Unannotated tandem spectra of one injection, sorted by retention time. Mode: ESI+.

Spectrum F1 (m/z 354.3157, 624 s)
mz: [103.076, 140.075, 158.987, 167.843, 248.731, 267.003, 270.994, 285.013]
relInt: [100, 3, 3, 3, 3, 5, 3, 61]

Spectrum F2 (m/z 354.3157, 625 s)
mz: [103.088, 162.185, 175.039, 227.188, 265.302, 267.063, 268.228, 269.057, 272.024, 275.121, 276.105, 285.051, 294.132, 309.309, 310.083, 318.294, 319.257, 323.201, 325.129, 327.225, 336.274, 337.363]
relInt: [100, 2, 54, 2, 3, 27, 3, 2, 3, 4, 2, 9, 4, 3, 6, 2, 3, 3, 4, 3, 31, 39]

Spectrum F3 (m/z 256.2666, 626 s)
mz: [95.009, 128.088, 136.998, 150.136, 173.063, 178.187, 184.038, 192.155, 196.123, 197.068, 199.168, 200.134, 205.233, 210.252, 211.133, 215.147, 220.125, 224.227, 228.262, 229.019, 238.235, 239.120]
relInt: [5, 9, 12, 5, 6, 7, 5, 7, 11, 12, 6, 11, 7, 5, 8, 22, 40, 45, 10, 8, 100, 47]

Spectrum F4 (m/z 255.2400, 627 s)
mz: [111.140, 123.132, 127.054, 135.160, 137.159, 141.158, 153.181, 163.151, 169.181, 171.146, 177.061, 185.178, 195.072, 199.220, 205.214, 209.155, 211.118, 213.190, 223.143, 227.230, 237.185, 238.199]
relInt: [6, 5, 4, 4, 4, 4, 5, 4, 4, 5, 13, 6, 10, 11, 17, 4, 4, 6, 64, 5, 100, 9]

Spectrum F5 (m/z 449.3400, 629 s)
mz: [179.120, 281.254, 293.810, 321.143, 335.356, 345.036, 365.231, 369.405, 376.148, 389.305, 393.200, 404.274, 406.148, 407.345, 414.218, 421.368, 431.364, 432.338, 433.127, 440.156, 442.538, 449.343]
relInt: [11, 8, 8, 6, 8, 11, 9, 8, 7, 18, 46, 9, 7, 6, 13, 10, 100, 49, 24, 51, 9, 35]

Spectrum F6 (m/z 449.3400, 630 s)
mz: [179.136, 275.346, 278.851, 284.192, 322.281, 333.277, 335.292, 361.348, 389.378, 393.176, 403.282, 404.430, 407.263, 408.362, 412.130, 414.214, 421.323, 431.309, 432.178, 433.143, 440.097, 440.865]
relInt: [9, 9, 14, 9, 8, 23, 12, 11, 10, 100, 8, 9, 9, 8, 8, 10, 35, 95, 52, 23, 42, 12]

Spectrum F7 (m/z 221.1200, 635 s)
mz: [143.035, 151.114, 163.171, 165.061, 175.121, 193.142, 193.930, 203.115]
relInt: [3, 6, 10, 100, 3, 79, 3, 60]

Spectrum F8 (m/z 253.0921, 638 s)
mz: [99.039, 111.132, 123.073, 127.138, 137.136, 147.080, 151.138, 155.150, 165.197, 169.026, 175.009, 176.951, 193.014, 195.150, 197.111, 207.198, 211.118, 217.218, 221.158, 225.158, 235.194, 243.169]
relInt: [4, 6, 4, 6, 6, 6, 7, 6, 5, 8, 24, 32, 29, 15, 14, 20, 29, 36, 8, 15, 100, 4]

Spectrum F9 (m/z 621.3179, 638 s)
mz: [147.118, 159.083, 182.908, 187.158, 193.044, 205.067, 215.145, 223.054, 244.999, 271.208, 279.117, 295.107, 297.130, 321.033, 335.180, 377.096, 433.158, 453.128, 509.191, 517.574, 621.315]
relInt: [23, 7, 4, 4, 7, 4, 25, 42, 13, 47, 39, 5, 6, 6, 9, 13, 79, 19, 24, 5, 100]

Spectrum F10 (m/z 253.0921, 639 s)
mz: [85.096, 109.111, 111.131, 123.118, 137.133, 143.183, 151.136, 165.186, 175.115, 176.975, 179.174, 193.066, 195.045, 197.222, 203.258, 207.263, 211.151, 217.216, 221.200, 225.214, 235.154, 235.985]
relInt: [4, 4, 5, 6, 6, 4, 7, 5, 28, 21, 7, 25, 19, 19, 4, 15, 37, 19, 9, 5, 100, 4]

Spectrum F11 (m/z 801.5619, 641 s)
mz: [219.173, 386.407, 399.210, 432.258, 460.375, 541.555, 556.688, 560.122, 582.434, 589.035, 715.792, 738.375, 744.104, 745.491, 757.804, 769.562, 770.488, 778.556, 780.231, 783.049, 783.670, 784.568]
relInt: [100, 5, 5, 7, 5, 6, 10, 5, 7, 6, 6, 5, 6, 4, 5, 4, 6, 9, 9, 15, 14, 26]

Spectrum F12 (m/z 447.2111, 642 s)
mz: [95.027, 165.033, 241.065, 297.128, 335.083, 353.191, 391.147, 447.211]
relInt: [1, 7, 3, 5, 1, 41, 21, 100]

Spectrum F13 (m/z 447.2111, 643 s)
mz: [297.086, 335.051, 353.171, 391.110, 430.948]
relInt: [4, 3, 66, 100, 3]

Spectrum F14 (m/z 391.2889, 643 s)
mz: [95.027, 149.025, 161.074, 167.036, 241.065, 297.128, 331.174, 335.086, 349.184]
relInt: [3, 83, 2, 7, 8, 100, 7, 3, 3]

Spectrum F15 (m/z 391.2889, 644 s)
mz: [113.065, 148.977, 167.095, 260.172, 261.117, 279.129, 297.137, 331.229, 347.138, 373.317, 374.256]
relInt: [26, 68, 20, 2, 10, 100, 17, 3, 3, 4, 2]

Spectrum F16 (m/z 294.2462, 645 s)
mz: [151.092, 156.154, 161.099, 175.121, 179.132, 196.161, 231.270, 237.105, 238.106, 241.167, 258.218, 259.209, 276.208, 277.215]
relInt: [2, 4, 6, 5, 10, 33, 3, 3, 14, 13, 5, 58, 99, 100]

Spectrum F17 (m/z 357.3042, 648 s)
mz: [71.092, 115.143, 133.021, 151.146, 191.206, 223.123, 245.172, 247.281, 259.273, 267.218, 269.023, 273.254, 293.267, 294.171, 301.126, 312.289, 321.353, 323.120, 327.119, 339.258, 340.330, 341.102]
relInt: [9, 21, 26, 6, 13, 7, 81, 8, 8, 7, 34, 7, 7, 17, 6, 15, 12, 5, 21, 100, 37, 9]

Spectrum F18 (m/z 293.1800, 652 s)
mz: [123.025, 181.051, 209.119, 219.103, 237.115, 250.996, 265.182, 269.007, 275.202]
relInt: [2, 13, 17, 3, 100, 5, 13, 5, 2]

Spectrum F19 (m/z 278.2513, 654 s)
mz: [109.134, 121.092, 137.147, 149.003, 150.058, 151.189, 159.172, 165.114, 167.129, 169.212, 177.176, 178.105, 183.143, 185.218, 197.237, 205.047, 209.151, 223.112, 243.196, 244.220, 261.203, 262.213]
relInt: [2, 3, 2, 8, 3, 4, 2, 2, 3, 2, 4, 4, 4, 2, 4, 17, 5, 5, 15, 46, 43, 100]

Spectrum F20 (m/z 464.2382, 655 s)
mz: [127.118, 155.190, 210.118, 258.177, 291.190, 328.334, 339.875, 400.684, 401.337, 405.020, 407.136, 408.208, 409.869, 415.176, 418.304, 419.417, 423.888, 433.487, 435.244, 446.121, 447.107, 454.823]
relInt: [8, 15, 11, 16, 18, 9, 9, 23, 17, 8, 37, 41, 19, 14, 10, 100, 15, 23, 31, 52, 70, 21]

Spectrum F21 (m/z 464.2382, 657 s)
mz: [208.177, 239.049, 250.121, 258.033, 260.259, 306.209, 324.201, 404.253, 408.174, 410.781, 411.752, 419.376, 428.303, 432.371, 433.804, 435.686, 446.249, 447.290, 450.262, 455.151, 455.953, 464.238]
relInt: [10, 8, 8, 8, 11, 9, 8, 21, 76, 11, 16, 83, 11, 16, 18, 18, 100, 88, 11, 62, 17, 34]

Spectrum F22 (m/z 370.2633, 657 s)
mz: [104.901, 116.969, 118.984, 138.994, 143.070, 143.164, 154.878, 159.017, 168.795, 195.038, 237.114, 268.952, 293.178, 295.763, 298.194, 310.999, 313.123, 314.127, 327.080, 328.085, 330.922, 361.964]
relInt: [3, 23, 3, 10, 3, 3, 3, 3, 3, 100, 26, 7, 30, 3, 3, 6, 6, 26, 8, 52, 4, 7]

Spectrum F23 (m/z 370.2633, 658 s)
mz: [282.089, 293.172, 307.225, 310.297, 313.157, 314.071, 314.693, 325.139, 326.093, 328.119, 329.000, 352.280, 353.118, 355.233]
relInt: [3, 94, 3, 3, 22, 100, 2, 22, 2, 14, 15, 11, 10, 3]

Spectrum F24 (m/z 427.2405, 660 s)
mz: [185.087, 209.187, 223.064, 263.081, 289.263, 293.070, 299.187, 309.207, 313.149, 315.329, 366.200, 369.256, 371.285, 381.141, 382.375, 383.273, 385.086, 391.365, 392.328, 408.354, 409.249, 410.320]
relInt: [7, 12, 5, 8, 7, 5, 4, 9, 5, 10, 7, 13, 4, 17, 17, 4, 4, 13, 10, 9, 100, 24]

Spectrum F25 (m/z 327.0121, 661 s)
mz: [98.985, 174.994, 233.039, 251.003]
relInt: [100, 24, 2, 2]

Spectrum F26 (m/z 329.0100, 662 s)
mz: [98.985, 174.994, 176.991, 187.114, 251.003, 253.000, 268.266]
relInt: [100, 25, 13, 6, 3, 4, 13]

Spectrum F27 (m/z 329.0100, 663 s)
mz: [99.050, 175.006, 176.929, 187.075, 250.945, 252.927, 253.940, 268.293, 269.199, 283.115, 311.161]
relInt: [2, 13, 4, 13, 53, 100, 2, 19, 6, 2, 11]

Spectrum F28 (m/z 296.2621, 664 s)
mz: [243.184, 261.208, 278.215, 279.207, 279.933]
relInt: [4, 11, 11, 100, 4]

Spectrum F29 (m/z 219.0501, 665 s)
mz: [95.050, 105.046, 141.002, 219.050]
relInt: [19, 21, 100, 96]

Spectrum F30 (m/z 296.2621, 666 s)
mz: [237.196, 243.167, 261.150, 278.227, 279.187]
relInt: [2, 3, 14, 11, 100]

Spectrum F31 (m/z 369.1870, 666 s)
mz: [175.017, 227.049, 257.060, 313.123, 327.081, 369.186]
relInt: [5, 3, 18, 100, 63, 4]

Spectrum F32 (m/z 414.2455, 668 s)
mz: [257.060, 301.144, 302.148, 313.123, 369.186]
relInt: [2, 10, 4, 100, 40]

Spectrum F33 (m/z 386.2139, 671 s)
mz: [173.226, 249.111, 255.113, 259.270, 281.182, 287.230, 289.185, 297.301, 322.220, 323.264, 324.196, 325.340, 326.262, 340.198, 341.266, 344.231, 350.357, 351.251, 366.269, 368.302, 369.244, 370.226]
relInt: [3, 3, 3, 5, 4, 3, 3, 3, 3, 11, 3, 4, 4, 4, 19, 4, 3, 11, 3, 29, 100, 6]

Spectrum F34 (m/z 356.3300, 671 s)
mz: [92.107, 103.076, 108.045, 116.068, 162.833, 187.189, 211.843, 245.081, 253.116, 281.207, 285.013, 286.012, 287.009, 326.049, 332.918]
relInt: [8, 9, 11, 7, 6, 8, 6, 18, 7, 7, 48, 100, 39, 15, 12]

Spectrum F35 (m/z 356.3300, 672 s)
mz: [199.180, 245.139, 256.244, 267.049, 268.033, 269.051, 275.222, 282.320, 296.027, 297.151, 300.210, 310.385, 311.253, 314.335, 317.753, 321.257, 324.261, 326.175, 327.054, 340.196, 341.047, 347.949]
relInt: [21, 36, 58, 15, 74, 71, 21, 16, 30, 32, 31, 40, 70, 38, 15, 30, 15, 100, 14, 38, 15, 40]

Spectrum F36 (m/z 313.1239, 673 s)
mz: [91.128, 149.049, 175.015, 183.058, 197.130, 205.013, 213.119, 225.223, 227.157, 239.194, 243.183, 253.209, 257.109, 267.285, 268.287, 271.292, 277.337, 281.165, 283.124, 285.281, 295.142, 296.194]
relInt: [7, 8, 24, 8, 4, 29, 5, 4, 6, 7, 7, 15, 100, 15, 3, 7, 7, 18, 6, 5, 65, 16]

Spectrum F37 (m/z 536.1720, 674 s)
mz: [149.046, 167.057, 221.086, 223.066, 225.044, 239.097, 281.054, 283.034, 299.065, 326.970, 341.021, 344.980, 355.072, 359.031, 415.041]
relInt: [60, 23, 8, 8, 7, 7, 48, 2, 100, 5, 5, 32, 4, 17, 17]

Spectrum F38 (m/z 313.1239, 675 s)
mz: [83.044, 91.098, 174.970, 181.222, 183.163, 201.126, 205.133, 213.118, 219.252, 227.051, 229.137, 235.220, 253.190, 257.095, 267.319, 271.273, 277.289, 281.203, 283.183, 285.331, 295.195, 296.310]
relInt: [52, 7, 13, 6, 13, 5, 14, 7, 6, 13, 8, 6, 17, 97, 37, 10, 23, 25, 16, 20, 100, 49]

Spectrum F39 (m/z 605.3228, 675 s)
mz: [121.102, 154.160, 159.082, 193.043, 197.135, 213.166, 215.145, 223.054, 225.070, 241.065, 243.177, 271.208, 279.117, 281.135, 297.129, 335.180, 343.090, 353.188, 549.258, 588.376, 603.352, 605.322]
relInt: [4, 6, 16, 8, 4, 14, 32, 22, 5, 7, 14, 90, 100, 5, 13, 68, 8, 4, 6, 4, 3, 64]

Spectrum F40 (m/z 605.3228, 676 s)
mz: [159.077, 205.036, 215.208, 223.024, 241.073, 243.115, 271.190, 279.053, 297.114, 334.201, 335.149, 343.075, 353.223, 399.163, 429.319, 437.194, 493.284, 507.420, 549.314, 587.529, 588.412, 596.661]
relInt: [4, 3, 13, 14, 15, 6, 38, 34, 16, 3, 100, 6, 4, 4, 2, 5, 24, 2, 70, 5, 9, 7]

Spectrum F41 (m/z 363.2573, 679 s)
mz: [99.120, 148.985, 195.128, 221.176, 222.099, 237.241, 247.102, 251.049, 261.323, 265.180, 269.315, 280.189, 317.271, 318.767, 327.120, 331.195, 334.283, 335.206, 343.077, 345.186, 346.207, 354.175]
relInt: [38, 25, 6, 6, 3, 3, 100, 4, 5, 20, 4, 3, 6, 12, 6, 7, 4, 5, 7, 54, 12, 5]

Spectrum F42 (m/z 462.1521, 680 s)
mz: [149.189, 222.236, 296.249, 360.420, 365.284, 385.102, 388.869, 399.325, 402.201, 404.298, 406.151, 416.284, 417.380, 418.400, 420.262, 426.309, 427.411, 433.235, 444.239, 445.200, 452.951, 453.890]
relInt: [3, 2, 2, 3, 2, 4, 3, 6, 5, 6, 8, 6, 7, 10, 4, 4, 3, 3, 36, 100, 7, 8]

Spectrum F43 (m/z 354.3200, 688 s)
mz: [103.068, 175.048, 267.121, 268.961, 284.954, 294.137, 295.205, 296.098, 309.295, 318.133, 325.043, 327.057, 336.346, 337.215, 345.265]
relInt: [100, 48, 30, 2, 3, 3, 5, 4, 6, 7, 6, 2, 16, 55, 3]

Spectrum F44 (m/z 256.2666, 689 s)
mz: [134.926, 137.154, 141.035, 158.180, 173.174, 174.045, 180.095, 184.236, 188.112, 196.244, 206.246, 221.231, 224.173, 228.174, 229.049, 238.253, 239.176]
relInt: [5, 13, 6, 15, 6, 7, 5, 5, 5, 5, 50, 15, 90, 24, 7, 100, 19]

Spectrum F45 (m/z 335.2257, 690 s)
mz: [71.050, 113.074, 148.981, 205.025, 223.056, 261.128, 271.146, 279.087, 289.160, 317.221, 318.222]
relInt: [8, 11, 48, 100, 54, 8, 2, 3, 4, 20, 4]

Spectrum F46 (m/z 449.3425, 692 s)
mz: [109.105, 179.016, 271.261, 279.307, 296.266, 318.129, 337.133, 355.399, 360.158, 389.216, 391.266, 393.214, 394.134, 403.332, 404.213, 413.377, 417.138, 421.341, 431.254, 432.217, 433.146, 441.262]
relInt: [6, 9, 6, 5, 5, 5, 4, 8, 4, 10, 8, 100, 5, 7, 10, 5, 12, 5, 70, 28, 19, 7]

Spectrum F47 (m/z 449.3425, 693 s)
mz: [109.125, 164.079, 178.944, 208.106, 278.344, 321.286, 340.140, 349.298, 365.026, 389.218, 393.131, 394.154, 411.272, 413.304, 417.273, 428.142, 429.270, 431.472, 432.432, 433.275, 440.120, 441.305]
relInt: [7, 5, 13, 9, 6, 5, 5, 5, 11, 10, 100, 11, 7, 6, 16, 6, 7, 46, 27, 24, 11, 7]

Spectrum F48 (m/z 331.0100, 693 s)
mz: [98.985, 108.045, 174.994, 175.016, 176.991, 238.053, 253.000, 254.999, 269.271, 271.204, 313.222]
relInt: [100, 53, 11, 3, 25, 4, 3, 3, 3, 2, 5]

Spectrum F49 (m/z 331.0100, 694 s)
mz: [108.109, 135.117, 175.013, 176.958, 215.172, 238.095, 253.059, 254.028, 254.966, 271.299, 272.180, 274.204, 286.327, 303.297, 312.762, 313.383, 314.231]
relInt: [5, 3, 6, 10, 2, 3, 100, 3, 50, 6, 5, 3, 4, 3, 12, 29, 3]

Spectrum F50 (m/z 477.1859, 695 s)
mz: [147.118, 260.995, 289.027, 337.027, 393.090, 421.122, 449.153, 477.185]
relInt: [2, 13, 6, 32, 100, 22, 14, 19]

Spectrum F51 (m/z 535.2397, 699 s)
mz: [237.263, 263.080, 281.089, 335.862, 437.385, 467.216, 475.181, 477.269, 478.365, 483.711, 484.352, 490.133, 490.740, 500.454, 503.211, 507.477, 508.685, 517.176, 518.236, 519.169, 525.977, 527.017]
relInt: [7, 5, 15, 5, 6, 5, 27, 9, 10, 5, 5, 14, 8, 6, 52, 12, 6, 57, 31, 100, 8, 6]

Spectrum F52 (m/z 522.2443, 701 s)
mz: [231.142, 309.343, 351.245, 352.700, 419.103, 446.385, 459.457, 464.507, 477.269, 478.466, 479.134, 503.609, 504.417, 505.150, 506.108, 513.570]
relInt: [2, 3, 2, 2, 3, 3, 4, 3, 100, 5, 3, 6, 10, 45, 4, 2]

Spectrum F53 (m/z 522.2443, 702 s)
mz: [178.825, 201.097, 293.167, 298.197, 340.796, 448.069, 459.355, 462.994, 476.264, 477.300, 486.547, 489.470, 493.344, 495.341, 498.767, 503.367, 504.371, 505.189, 506.179, 513.180, 513.958, 515.028]
relInt: [3, 4, 3, 3, 4, 4, 9, 4, 5, 100, 3, 4, 4, 5, 3, 7, 43, 76, 6, 5, 4, 4]

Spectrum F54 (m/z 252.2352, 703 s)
mz: [109.100, 113.002, 118.050, 152.062, 164.207, 170.061, 175.033, 176.023, 176.978, 191.197, 193.881, 196.073, 207.176, 210.200, 211.005, 216.166, 217.092, 220.194, 224.090, 225.074, 234.253, 235.158]
relInt: [8, 4, 5, 5, 7, 5, 15, 9, 9, 6, 5, 100, 11, 4, 3, 8, 9, 11, 10, 6, 29, 14]

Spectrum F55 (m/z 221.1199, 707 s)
mz: [97.123, 107.080, 124.091, 125.073, 133.130, 135.125, 139.054, 141.083, 143.042, 143.986, 147.181, 149.004, 159.104, 165.110, 175.149, 176.068, 179.129, 193.069, 203.242, 203.906, 218.114]
relInt: [5, 2, 3, 5, 13, 5, 2, 4, 12, 6, 9, 3, 2, 12, 14, 9, 10, 10, 100, 5, 4]

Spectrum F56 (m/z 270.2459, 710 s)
mz: [207.178, 217.231, 235.208, 252.173, 253.175]
relInt: [5, 5, 19, 19, 100]

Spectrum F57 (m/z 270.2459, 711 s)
mz: [210.269, 211.174, 252.260, 253.221]
relInt: [3, 3, 26, 100]

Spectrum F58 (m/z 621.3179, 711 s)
mz: [111.987, 129.091, 129.933, 147.119, 159.082, 189.169, 193.042, 213.165, 215.144, 223.054, 244.997, 271.208, 279.117, 333.204, 335.180, 377.094, 430.471, 433.158, 453.128, 509.190, 565.254, 621.315]
relInt: [3, 2, 2, 2, 5, 2, 2, 5, 11, 11, 3, 18, 17, 2, 15, 4, 2, 32, 13, 26, 4, 100]

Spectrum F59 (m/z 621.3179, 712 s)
mz: [215.126, 223.023, 241.212, 271.281, 279.132, 335.198, 433.202, 434.216, 453.111, 509.352, 561.377, 563.246, 565.293, 566.237, 585.635, 586.457, 602.807, 612.729]
relInt: [4, 2, 3, 12, 3, 21, 19, 3, 5, 43, 3, 3, 100, 2, 3, 2, 3, 3]

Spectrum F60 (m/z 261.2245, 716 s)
mz: [107.122, 109.060, 121.134, 123.124, 127.167, 135.153, 137.112, 145.080, 147.128, 149.157, 159.102, 161.084, 163.043, 173.162, 175.200, 179.197, 187.134, 201.106, 203.119, 217.229, 243.143, 244.004]
relInt: [6, 2, 3, 3, 2, 9, 2, 4, 4, 10, 3, 7, 15, 7, 5, 2, 7, 3, 2, 2, 100, 3]

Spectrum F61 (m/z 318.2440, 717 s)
mz: [113.145, 121.121, 127.008, 190.983, 203.038, 205.170, 208.969, 234.253, 242.171, 258.291, 259.265, 272.275, 274.302, 276.332, 277.156, 288.257, 290.245, 291.303, 300.352, 301.204, 309.054, 310.245]
relInt: [7, 5, 7, 5, 8, 5, 14, 6, 6, 14, 6, 11, 6, 8, 9, 12, 8, 11, 100, 91, 27, 13]

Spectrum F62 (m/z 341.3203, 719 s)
mz: [126.027, 133.122, 182.077, 196.093, 212.092, 229.048, 237.044, 267.006, 278.145, 279.169, 281.179, 285.309, 288.127, 293.128, 294.213, 295.217, 296.222, 300.311, 313.241, 323.199, 324.241, 325.055]
relInt: [3, 3, 5, 4, 3, 3, 4, 8, 100, 2, 4, 4, 4, 9, 2, 6, 8, 4, 3, 69, 11, 6]

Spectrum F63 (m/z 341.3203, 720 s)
mz: [167.169, 182.175, 185.181, 197.129, 211.151, 229.179, 241.207, 245.306, 267.151, 268.193, 275.337, 278.272, 281.211, 282.134, 285.147, 293.313, 294.248, 296.244, 297.129, 299.323, 323.224, 324.180]
relInt: [3, 5, 2, 2, 3, 2, 3, 2, 2, 2, 4, 100, 8, 2, 5, 10, 3, 6, 6, 3, 48, 24]

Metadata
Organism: Mus musculus
Instrument: LTQ Orbitrap Velos
Study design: Lipidomics of mouse dendritic cells infected with wild-type West Nile virus (NY strain), compared with mock-inoculated and untreated cells. Cells were sampled over a time course from 0 to 24 hours with two biological replicates per condition.
Preparation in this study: Lipid extraction from about 2x10^5 dendritic cells; LC-MS in positive ion mode on an LTQ Orbitrap Velos.
Treatment: West Nile virus wild type (WNV-NY)
Method: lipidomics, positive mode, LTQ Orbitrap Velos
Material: dendritic cells
Time: 8 h
Title: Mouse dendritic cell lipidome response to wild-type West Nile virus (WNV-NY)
